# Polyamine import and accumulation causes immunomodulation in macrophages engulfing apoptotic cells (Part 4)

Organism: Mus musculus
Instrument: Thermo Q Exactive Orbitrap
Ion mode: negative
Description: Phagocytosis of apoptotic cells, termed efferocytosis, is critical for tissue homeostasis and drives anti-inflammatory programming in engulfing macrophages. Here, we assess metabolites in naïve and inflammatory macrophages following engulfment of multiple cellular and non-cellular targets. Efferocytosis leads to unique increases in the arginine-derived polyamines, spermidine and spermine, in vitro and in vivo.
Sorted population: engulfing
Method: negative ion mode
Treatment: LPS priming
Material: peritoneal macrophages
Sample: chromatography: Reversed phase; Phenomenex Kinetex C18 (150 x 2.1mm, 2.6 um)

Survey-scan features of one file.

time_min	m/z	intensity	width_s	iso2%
0.04	136.897	5.8e3	4	-
0.07	145.050	2.3e4	23	-
0.07	96.976	2.1e4	3	-
0.08	138.018	1.7e4	3	-
0.08	147.055	5.6e3	6	-
0.08	118.991	5.5e3	3	-
0.08	173.046	5.4e3	12	-
0.08	248.960	4.3e3	3	-
0.08	92.926	8.3e3	27	-
0.08	123.044	7.0e3	5	-
0.09	145.069	5.8e3	5	-
0.10	80.000	7.6e3	27	-
0.11	149.054	4.9e3	7	-
0.12	129.074	5.1e3	6	-
0.12	68.997	4.7e3	4	-
0.12	96.976	2.2e4	8	-
0.13	157.050	1.2e4	27	-
0.13	141.021	6.5e3	3	-
0.13	118.028	5.9e3	7	-
0.13	94.982	5.7e3	6	-
0.13	184.097	4.8e3	5	-
0.14	112.988	1.0e4	15	-
0.14	133.981	6.1e3	7	-
0.14	160.953	5.6e3	11	-
0.14	177.040	5.6e3	5	-
0.14	167.056	4.9e3	9	-
0.16	138.018	1.9e4	4	-
0.16	205.072	4.8e3	4	-
0.16	131.035	7.0e3	6	-
0.16	118.898	6.1e3	14	-
0.16	135.066	4.9e3	7	-
0.17	177.077	6.3e3	5	-
0.18	138.018	1.6e4	4	-
0.18	194.056	5.9e3	5	-
0.18	190.964	5.5e3	6	-
0.18	196.942	5.3e3	4	-
0.19	150.997	7.9e3	11	-
0.20	123.030	7.5e3	16	-
0.20	124.998	5.7e3	11	-
0.20	100.990	4.7e3	4	-
0.20	197.042	4.6e3	4	-
0.20	136.990	6.5e3	5	-
0.20	126.934	6.2e3	12	-
0.20	140.001	5.6e3	4	-
0.23	129.004	7.2e3	4	-
0.23	96.031	5.4e3	9	-
0.23	272.883	5.0e3	5	-
0.23	155.081	4.7e3	4	-
0.23	92.010	4.7e3	5	-
0.24	230.955	6.0e3	6	-
0.26	254.960	6.2e3	7	-
0.26	170.045	5.7e3	8	-
0.26	187.061	5.3e3	3	-
0.27	176.045	5.9e3	6	-
0.27	154.989	4.5e3	4	-
0.28	220.913	5.7e3	4	-
0.29	96.976	2.1e4	6	-
0.29	115.029	6.0e3	17	-
0.29	184.097	5.5e3	5	-
0.29	177.077	4.9e3	6	-
0.29	133.981	4.5e3	6	-
0.30	156.004	7.8e3	13	-
0.30	96.983	7.2e3	17	-
0.30	118.028	6.6e3	11	-
0.30	129.065	5.9e3	10	-
0.31	166.956	7.5e3	16	-
0.31	242.979	6.0e3	6	-
0.31	186.076	4.8e3	5	-
0.32	129.074	5.9e3	13	-
0.32	248.960	5.7e3	6	-
0.32	136.897	4.6e3	3	-
0.32	106.048	6.4e3	11	-
0.32	192.964	4.7e3	4	-
0.32	142.982	4.3e3	5	-
0.33	238.953	7.3e3	19	-
0.33	118.898	5.5e3	4	-
0.33	194.056	5.4e3	7	-
0.33	256.846	5.2e3	5	-
0.34	165.040	8.1e3	10	-
0.34	154.995	5.7e3	11	-
0.34	177.040	5.6e3	6	-
0.35	94.976	6.6e3	20	-
0.35	235.170	4.7e3	3	-
0.36	138.018	1.8e4	7	-
0.36	141.010	6.7e3	8	-
0.36	144.991	5.1e3	4	-
0.36	168.947	5.3e3	9	-
0.36	101.042	4.5e3	7	-
0.38	88.998	7.0e3	9	-
0.38	152.082	6.8e3	8	-
0.38	94.982	5.2e3	7	-
0.38	80.915	5.1e3	4	-
0.40	157.011	7.3e3	19	-
0.40	284.990	6.1e3	6	-
0.40	178.942	5.7e3	6	-
0.40	154.086	5.7e3	10	-
0.40	124.998	5.5e3	2	-
0.40	191.056	5.0e3	4	-
0.40	138.018	1.5e4	2	-
0.40	97.011	6.5e3	8	-
0.40	135.038	5.6e3	5	-
0.40	142.011	5.5e3	9	-
0.41	180.040	5.6e3	6	-
0.41	129.065	4.5e3	4	-
0.42	103.017	1.1e4	6	-
0.42	145.024	6.7e3	15	-
0.42	123.030	5.2e3	5	-
0.42	170.045	4.7e3	9	-
0.43	116.924	2.9e4	20	-
0.43	105.029	8.8e3	28	-
0.43	270.974	7.9e3	25	-
0.43	149.023	5.8e3	22	-
0.43	186.076	5.1e3	4	-
0.44	214.948	6.2e3	9	-
0.44	196.943	6.3e3	12	-
0.45	108.008	5.7e3	8	-
0.47	256.958	7.6e3	25	-
0.47	220.965	5.9e3	3	-
0.47	96.031	5.1e3	5	-
0.48	144.073	7.1e3	16	-
0.48	184.097	6.8e3	9	-
0.48	220.913	6.8e3	7	-
0.48	92.010	6.8e3	12	-
0.50	216.853	3.5e4	1	-
0.50	360.970	2.9e4	2	-
0.50	103.017	1.1e4	4	-
0.51	365.987	8.3e4	2	-
0.51	369.983	5.9e4	2	-
0.51	373.979	5.5e4	2	-
0.51	118.941	2.6e4	3	-
0.51	342.997	1.6e5	2	-
0.51	370.980	1.4e5	2	-
0.51	695.013	1.2e5	2	95
0.51	512.021	9.3e4	1	-
0.51	354.993	7.7e4	4	-
0.51	172.000	7.5e4	2	-
0.51	176.495	1.8e4	1	-
0.51	160.934	1.7e4	2	-
0.52	345.994	1.2e5	5	-
0.52	504.033	7.6e4	2	-
0.52	338.016	7.2e4	4	-
0.52	340.021	6.7e4	2	-
0.52	513.019	5.7e4	2	-
0.52	699.024	5.4e4	1	-
0.52	290.005	5.0e4	5	-
0.52	412.982	2.0e4	1	-
0.52	329.532	1.6e5	4	-
0.52	494.048	1.1e5	3	-
0.52	258.015	9.5e4	5	-
0.52	466.962	9.2e4	2	-
0.52	552.023	8.3e4	3	-
0.52	391.008	5.0e4	4	-
0.52	302.533	4.6e4	5	-
0.53	302.005	1.1e5	4	-
0.53	331.026	9.0e4	4	-
0.53	119.033	7.2e4	6	-
0.53	254.958	6.2e4	1	-
0.53	553.022	5.7e4	2	-
0.53	681.050	5.2e4	3	-
0.53	304.000	4.3e4	4	-
0.53	448.973	4.3e4	2	-
0.53	441.982	4.1e4	2	-
0.53	797.000	3.7e4	1	-
0.53	199.019	3.4e4	4	-
0.53	302.052	3.1e4	3	-
0.53	257.007	2.0e4	1	-
0.54	318.511	1.3e5	2	-
0.54	775.017	1.3e5	3	45
0.54	431.000	7.4e4	5	-
0.54	356.991	7.0e4	3	-
0.54	183.995	6.2e4	2	-
0.54	779.026	5.3e4	4	-
0.54	183.516	4.7e4	2	-
0.54	159.526	4.6e4	2	-
0.54	260.011	4.4e4	4	-
0.54	244.001	3.7e4	4	-
0.54	345.024	3.7e4	2	-
0.54	335.047	3.5e4	2	-
0.54	169.491	3.3e4	2	-
0.54	305.069	2.8e4	3	-
0.54	399.046	2.7e4	2	-
0.54	450.974	2.5e4	2	-
0.54	355.995	2.3e4	3	-
0.54	644.943	1.4e5	5	-
0.54	284.032	1.3e5	4	-
0.54	175.993	1.2e5	5	-
0.54	98.964	1.2e5	2	-
0.54	344.998	1.1e5	4	-
0.54	387.044	9.5e4	5	-
0.54	155.864	7.7e4	3	-
0.54	211.987	5.4e4	3	-
0.54	238.891	5.1e4	2	-
0.54	526.988	5.1e4	5	-
0.54	872.994	4.0e4	1	-
0.54	271.024	2.9e4	2	-
0.55	543.037	1.6e5	3	-
0.55	320.062	1.4e5	3	-
0.55	592.026	9.4e4	3	-
0.55	386.988	5.9e4	2	-
0.55	192.957	5.3e4	3	-
